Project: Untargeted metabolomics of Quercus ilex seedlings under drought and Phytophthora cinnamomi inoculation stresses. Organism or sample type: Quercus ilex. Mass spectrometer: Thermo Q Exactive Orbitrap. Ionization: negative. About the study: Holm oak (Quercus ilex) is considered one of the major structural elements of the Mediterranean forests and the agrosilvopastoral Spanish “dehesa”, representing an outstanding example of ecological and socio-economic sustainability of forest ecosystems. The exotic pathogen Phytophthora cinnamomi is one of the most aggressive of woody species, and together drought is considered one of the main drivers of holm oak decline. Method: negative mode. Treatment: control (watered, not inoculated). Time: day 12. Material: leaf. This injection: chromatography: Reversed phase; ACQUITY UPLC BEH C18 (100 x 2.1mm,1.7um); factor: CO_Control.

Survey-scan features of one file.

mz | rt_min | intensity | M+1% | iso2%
189.8144 | 0.49 | 3.2e6 | - | -
140.9862 | 0.49 | 2.6e6 | - | -
399.1138 | 0.49 | 2.5e6 | - | -
285.0649 | 0.49 | 2.2e6 | - | -
151.0069 | 0.49 | 1.8e6 | - | -
551.1824 | 0.49 | 1.7e6 | - | -
225.0074 | 0.49 | 1.1e6 | - | -
487.1670 | 0.49 | 1.1e6 | - | -
455.1036 | 0.49 | 9.5e5 | - | -
95.7816 | 0.50 | 5.0e6 | - | -
545.1720 | 0.50 | 4.6e6 | - | -
413.1294 | 0.50 | 1.8e6 | - | -
178.0436 | 0.50 | 9.8e5 | - | -
427.1088 | 0.50 | 9.6e5 | - | -
305.0686 | 0.50 | 7.3e6 | - | -
110.9756 | 0.50 | 7.3e6 | - | -
85.0292 | 0.50 | 5.9e6 | - | -
405.0842 | 0.50 | 4.5e6 | - | -
605.1937 | 0.50 | 3.7e6 | 22 | -
408.1189 | 0.50 | 3.5e6 | - | -
166.0179 | 0.50 | 3.3e6 | - | -
156.9632 | 0.50 | 2.6e6 | - | -
415.1091 | 0.50 | 2.5e6 | - | -
263.0408 | 0.50 | 2.5e6 | - | -
479.0832 | 0.50 | 2.3e6 | - | -
177.0041 | 0.50 | 2.0e6 | - | -
479.0462 | 0.50 | 1.9e6 | - | -
303.0121 | 0.50 | 1.7e6 | - | -
189.8043 | 0.50 | 1.5e6 | - | -
404.0877 | 0.50 | 1.5e6 | - | -
303.0387 | 0.50 | 1.5e6 | - | -
192.3057 | 0.50 | 1.3e6 | - | -
643.1725 | 0.50 | 1.3e6 | - | -
272.9803 | 0.50 | 1.3e6 | - | -
191.4253 | 0.50 | 1.3e6 | - | -
133.9916 | 0.50 | 1.1e6 | - | -
79.9572 | 0.50 | 9.0e5 | - | -
181.0717 | 0.51 | 4.1e6 | - | -
295.0668 | 0.51 | 4.0e6 | - | -
75.0086 | 0.51 | 3.9e6 | - | -
